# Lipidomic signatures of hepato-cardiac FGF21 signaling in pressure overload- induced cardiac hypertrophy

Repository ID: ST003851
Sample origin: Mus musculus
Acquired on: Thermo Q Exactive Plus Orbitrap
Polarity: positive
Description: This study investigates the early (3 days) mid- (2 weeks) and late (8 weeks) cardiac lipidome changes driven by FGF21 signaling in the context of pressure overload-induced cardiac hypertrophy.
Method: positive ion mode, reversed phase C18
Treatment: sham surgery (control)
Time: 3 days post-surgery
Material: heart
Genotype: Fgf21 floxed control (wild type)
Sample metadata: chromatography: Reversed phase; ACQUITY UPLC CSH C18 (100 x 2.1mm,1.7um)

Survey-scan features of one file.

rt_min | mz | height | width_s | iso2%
16.05 | 981.758 | 2.0e5 | 18 | -
16.05 | 342.227 | 1.3e5 | 10 | -
16.08 | 1052.863 | 1.9e6 | 8 | -
16.08 | 891.800 | 7.4e5 | 6 | -
16.08 | 332.206 | 2.3e5 | 68 | -
16.08 | 275.277 | 1.3e5 | 14 | -
16.11 | 551.503 | 1.6e6 | 6 | -
16.11 | 984.866 | 1.5e6 | 14 | -
16.11 | 300.144 | 3.9e5 | 10 | -
16.11 | 330.336 | 3.2e5 | 26 | -
16.11 | 158.154 | 3.1e5 | 208 | -
16.11 | 318.191 | 2.6e5 | 209 | -
16.11 | 195.122 | 2.3e5 | 22 | -
16.11 | 246.242 | 2.0e5 | 56 | -
16.11 | 339.289 | 1.6e5 | 16 | -
16.11 | 432.279 | 1.6e5 | 18 | -
16.15 | 982.879 | 1.9e6 | 10 | -
16.15 | 998.872 | 1.6e6 | 6 | -
16.15 | 883.773 | 1.0e6 | 12 | -
16.15 | 1024.892 | 3.8e5 | 20 | -
16.15 | 390.248 | 1.9e5 | 182 | -
16.15 | 402.248 | 1.8e5 | 210 | -
16.15 | 341.304 | 1.6e5 | 177 | -
16.18 | 1061.929 | 1.3e6 | 8 | -
16.18 | 1021.867 | 8.7e5 | 35 | -
16.18 | 1034.882 | 8.0e5 | 18 | -
16.18 | 464.322 | 2.0e5 | 189 | -
16.18 | 518.332 | 1.4e5 | 180 | -
16.21 | 810.755 | 1.9e6 | 8 | -
16.21 | 1044.895 | 1.4e6 | 8 | -
16.21 | 1072.925 | 1.2e6 | 8 | -
16.21 | 1086.942 | 7.9e5 | 12 | -
16.21 | 984.837 | 7.1e5 | 8 | -
16.21 | 1007.802 | 6.2e5 | 12 | -
16.21 | 623.503 | 2.8e5 | 12 | -
16.21 | 362.253 | 2.4e5 | 231 | -
16.21 | 450.307 | 2.1e5 | 184 | -
16.25 | 983.802 | 1.7e6 | 10 | 26
16.25 | 932.807 | 1.5e6 | 6 | -
16.25 | 418.279 | 3.4e5 | 218 | -
16.25 | 406.279 | 3.3e5 | 220 | -
16.25 | 374.253 | 3.3e5 | 218 | -
16.25 | 832.776 | 3.1e5 | 14 | -
16.25 | 420.295 | 2.5e5 | 201 | -
16.25 | 239.224 | 2.2e5 | 8 | -
16.25 | 692.523 | 1.6e5 | 68 | -
16.28 | 957.786 | 1.7e6 | 10 | -
16.28 | 1054.879 | 1.0e6 | 16 | -
16.28 | 1075.945 | 7.3e5 | 8 | -
16.28 | 960.837 | 4.0e5 | 19 | -
16.28 | 651.535 | 1.4e5 | 14 | -
16.28 | 422.275 | 1.3e5 | 166 | -
16.28 | 468.389 | 1.3e5 | 169 | -
16.28 | 444.331 | 1.3e5 | 8 | -
16.32 | 900.782 | 1.8e6 | 8 | -
16.32 | 1016.864 | 1.3e6 | 8 | -
16.32 | 964.808 | 1.0e6 | 6 | -
16.32 | 938.792 | 8.8e5 | 6 | -
16.32 | 537.524 | 5.2e5 | 17 | -
16.32 | 990.821 | 4.1e5 | 12 | -
16.32 | 986.851 | 2.0e5 | 19 | -
16.32 | 458.311 | 1.7e5 | 170 | -
16.32 | 1042.877 | 1.3e5 | 14 | -
16.35 | 866.818 | 2.0e6 | 6 | -
16.35 | 881.757 | 1.9e6 | 12 | -
16.35 | 960.868 | 1.6e6 | 10 | -
16.35 | 892.813 | 1.2e6 | 14 | -
16.35 | 975.878 | 5.6e5 | 6 | -
16.35 | 1080.893 | 3.8e5 | 21 | -
16.35 | 386.290 | 2.1e5 | 174 | -
16.35 | 274.164 | 1.3e5 | 29 | -
16.39 | 998.883 | 2.0e6 | 8 | -
16.39 | 970.854 | 1.6e6 | 8 | -
16.39 | 1000.889 | 1.2e6 | 6 | -
16.39 | 986.883 | 1.1e6 | 8 | -
16.39 | 629.550 | 9.9e5 | 10 | -
16.39 | 1012.898 | 9.0e5 | 8 | -
16.39 | 605.551 | 6.6e5 | 6 | -
16.39 | 575.503 | 6.5e5 | 8 | -
16.39 | 631.567 | 4.0e5 | 8 | -
16.39 | 376.232 | 2.8e5 | 205 | -
16.39 | 358.368 | 1.8e5 | 191 | -
16.39 | 424.363 | 1.8e5 | 184 | -
16.39 | 458.347 | 1.5e5 | 167 | -
16.39 | 1043.878 | 1.4e5 | 14 | -
16.39 | 352.305 | 1.4e5 | 59 | -
16.39 | 452.394 | 1.1e5 | 19 | -
16.42 | 1004.839 | 2.0e6 | 6 | -
16.42 | 959.803 | 1.3e6 | 10 | -
16.42 | 911.804 | 7.6e5 | 12 | -
16.42 | 506.332 | 1.6e5 | 197 | -
16.42 | 182.190 | 1.0e5 | 161 | -
16.45 | 1036.926 | 1.9e6 | 8 | -
16.45 | 980.839 | 1.9e6 | 13 | -
16.45 | 1074.942 | 1.0e6 | 11 | -
16.45 | 983.803 | 9.7e5 | 6 | -
16.45 | 1088.957 | 8.0e5 | 17 | -
16.45 | 1009.818 | 5.2e5 | 17 | -
16.45 | 1100.958 | 3.7e5 | 17 | -
16.45 | 446.311 | 3.4e5 | 202 | -
16.49 | 838.786 | 1.4e6 | 9 | -
16.49 | 1056.894 | 8.4e5 | 12 | -
16.49 | 916.813 | 6.8e5 | 9 | -
16.52 | 1076.957 | 1.6e6 | 9 | -
16.52 | 1090.972 | 1.2e6 | 9 | -
16.52 | 1007.858 | 8.5e5 | 15 | -
16.52 | 917.816 | 8.1e5 | 6 | -
16.52 | 1011.834 | 6.3e5 | 9 | -
16.52 | 943.829 | 5.8e5 | 11 | -
16.52 | 985.819 | 5.2e5 | 11 | -
16.52 | 384.274 | 1.1e5 | 159 | -
16.56 | 1018.879 | 1.6e6 | 11 | -
16.56 | 1102.973 | 6.1e5 | 17 | -
16.56 | 1006.851 | 6.0e5 | 21 | -
16.56 | 993.840 | 2.7e5 | 15 | -
16.56 | 1083.914 | 1.8e5 | 13 | -
16.60 | 962.853 | 1.7e6 | 13 | -
16.60 | 936.811 | 1.5e6 | 15 | -
16.60 | 988.869 | 1.0e6 | 9 | -
16.60 | 565.555 | 5.7e5 | 9 | -
16.60 | 1044.894 | 3.0e5 | 13 | -
16.60 | 1014.882 | 3.0e5 | 13 | -
16.60 | 414.321 | 1.1e5 | 153 | -
16.63 | 961.818 | 1.5e6 | 9 | -
16.63 | 962.823 | 1.5e6 | 9 | -
16.63 | 894.848 | 1.5e6 | 6 | -
16.63 | 935.803 | 1.3e6 | 9 | -
16.63 | 603.535 | 8.7e5 | 9 | -
16.63 | 577.519 | 8.4e5 | 9 | -
16.63 | 551.503 | 4.4e5 | 6 | -
16.63 | 1028.921 | 4.3e5 | 6 | -
16.63 | 394.279 | 2.3e5 | 156 | -
16.63 | 448.327 | 1.9e5 | 197 | -
16.63 | 488.322 | 1.8e5 | 212 | -
16.63 | 807.573 | 1.3e5 | 119 | -
16.63 | 492.316 | 1.2e5 | 163 | -
16.63 | 430.389 | 1.2e5 | 155 | -
16.63 | 272.185 | 1.2e5 | 153 | -
16.63 | 436.291 | 1.1e5 | 142 | -
16.63 | 537.535 | 1.1e5 | 63 | -
16.63 | 490.301 | 1.0e5 | 151 | -
16.63 | 358.222 | 9.7e4 | 15 | -
16.63 | 576.374 | 9.1e4 | 13 | -
16.67 | 1052.956 | 1.8e6 | 11 | -
16.67 | 1066.971 | 1.3e6 | 15 | -
16.67 | 938.826 | 6.9e5 | 9 | -
16.67 | 987.833 | 5.0e5 | 11 | -
16.67 | 1022.945 | 2.6e5 | 19 | -
16.67 | 444.295 | 2.0e5 | 210 | -
16.67 | 414.285 | 1.3e5 | 168 | -
16.67 | 193.122 | 1.2e5 | 147 | -
16.67 | 444.332 | 1.1e5 | 151 | -
16.67 | 532.385 | 1.0e5 | 151 | -
16.67 | 760.586 | 8.8e4 | 142 | -
16.70 | 1048.926 | 2.0e6 | 9 | -
16.70 | 1076.957 | 1.5e6 | 11 | -
16.70 | 1090.973 | 1.3e6 | 9 | -
16.70 | 1058.910 | 5.1e5 | 19 | -
16.70 | 1116.988 | 3.2e5 | 17 | -
16.70 | 462.306 | 2.8e5 | 223 | -
16.70 | 344.243 | 2.2e5 | 235 | -
16.70 | 394.352 | 1.1e5 | 151 | -
16.70 | 638.656 | 1.0e5 | 150 | -
16.74 | 892.833 | 1.8e6 | 9 | -
16.74 | 1065.960 | 5.8e5 | 11 | -
16.74 | 1092.986 | 5.7e5 | 11 | -
16.74 | 1084.923 | 2.4e5 | 24 | -
16.74 | 971.858 | 2.2e5 | 13 | -
16.74 | 666.687 | 9.0e4 | 134 | -
16.77 | 866.817 | 6.7e5 | 9 | -
16.77 | 1104.988 | 5.1e5 | 11 | -
16.77 | 1039.866 | 1.9e5 | 14 | -
16.77 | 164.143 | 1.6e5 | 129 | -
16.81 | 990.884 | 1.3e6 | 9 | -
16.81 | 914.854 | 9.7e5 | 9 | -
16.81 | 1034.946 | 4.3e5 | 11 | -
16.81 | 1048.962 | 3.5e5 | 11 | -
16.85 | 909.845 | 4.1e5 | 9 | -
16.88 | 948.895 | 2.1e6 | 8 | -
16.88 | 1068.988 | 1.9e6 | 9 | -
16.88 | 990.941 | 1.3e6 | 8 | -
16.88 | 933.847 | 1.3e6 | 6 | -
16.88 | 963.834 | 1.0e6 | 8 | 47
16.88 | 922.879 | 6.6e5 | 7 | -
16.88 | 937.819 | 6.4e5 | 8 | -
16.88 | 909.861 | 5.5e5 | 11 | -
16.88 | 990.854 | 4.7e5 | 8 | -
16.88 | 993.903 | 4.5e5 | 9 | -
16.88 | 452.394 | 1.4e5 | 138 | -
16.92 | 1060.926 | 9.6e5 | 7 | -
16.92 | 1008.930 | 4.9e5 | 8 | -
16.92 | 1024.962 | 2.7e5 | 7 | -
16.92 | 1096.007 | 2.4e5 | 12 | -
16.94 | 940.868 | 1.7e6 | 7 | -
16.94 | 1036.925 | 1.3e6 | 12 | -
16.94 | 982.915 | 4.8e5 | 7 | -
16.94 | 1119.004 | 3.5e5 | 9 | -
16.94 | 1107.002 | 2.4e5 | 17 | -
16.94 | 1086.940 | 1.0e5 | 14 | -
16.97 | 1050.942 | 7.3e5 | 5 | -
